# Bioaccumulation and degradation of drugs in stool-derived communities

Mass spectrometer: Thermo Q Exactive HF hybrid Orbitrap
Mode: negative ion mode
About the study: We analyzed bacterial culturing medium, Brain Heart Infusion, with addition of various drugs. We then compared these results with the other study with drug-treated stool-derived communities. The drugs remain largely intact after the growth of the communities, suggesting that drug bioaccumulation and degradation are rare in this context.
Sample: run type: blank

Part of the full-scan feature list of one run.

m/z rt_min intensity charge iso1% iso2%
283.0227 2.80 2.9e4 - - -
451.0168 2.80 2.9e4 - - -
196.9096 2.80 2.8e4 - - -
271.0213 2.80 2.6e4 - - -
382.9474 2.80 2.5e4 - - -
109.0399 2.80 2.4e4 - - -
186.0767 2.80 2.3e4 - - -
248.9218 2.81 1.2e5 - - -
170.9905 2.81 1.1e5 - - -
188.9413 2.81 9.7e4 - - -
133.0135 2.81 8.6e4 - - -
152.9998 2.81 8.2e4 - - -
310.0381 2.81 8.1e4 - - -
131.0454 2.81 7.4e4 - - -
111.0078 2.81 7.4e4 - - -
128.9961 2.81 5.6e4 - - -
112.0032 2.81 4.3e4 - - -
175.9807 2.81 2.8e4 - - -
69.0053 2.81 2.8e4 - - -
115.0029 2.81 2.3e4 - - -
142.9434 2.81 2.2e4 - - -
299.0161 2.81 2.2e4 - - -
311.0458 2.82 2.3e5 - - -
204.9998 2.82 2.1e5 - - -
130.0472 2.82 1.9e5 - - -
263.0578 2.82 1.7e5 - - -
285.0398 2.82 1.6e5 - - -
233.9299 2.82 1.3e5 - - -
313.0459 2.82 1.3e5 - - -
379.0332 2.82 1.2e5 - - -
247.0415 2.82 1.1e5 - - -
238.9604 2.82 1.0e5 - - -
369.0778 2.82 1.0e5 - - -
318.0999 2.82 8.3e4 - - -
256.0243 2.82 7.9e4 - - -
390.8706 2.82 7.5e4 - - -
151.0766 2.82 6.8e4 - - -
231.9942 2.82 6.4e4 - - -
229.0052 2.82 6.4e4 - - -
202.9970 2.82 6.1e4 - - -
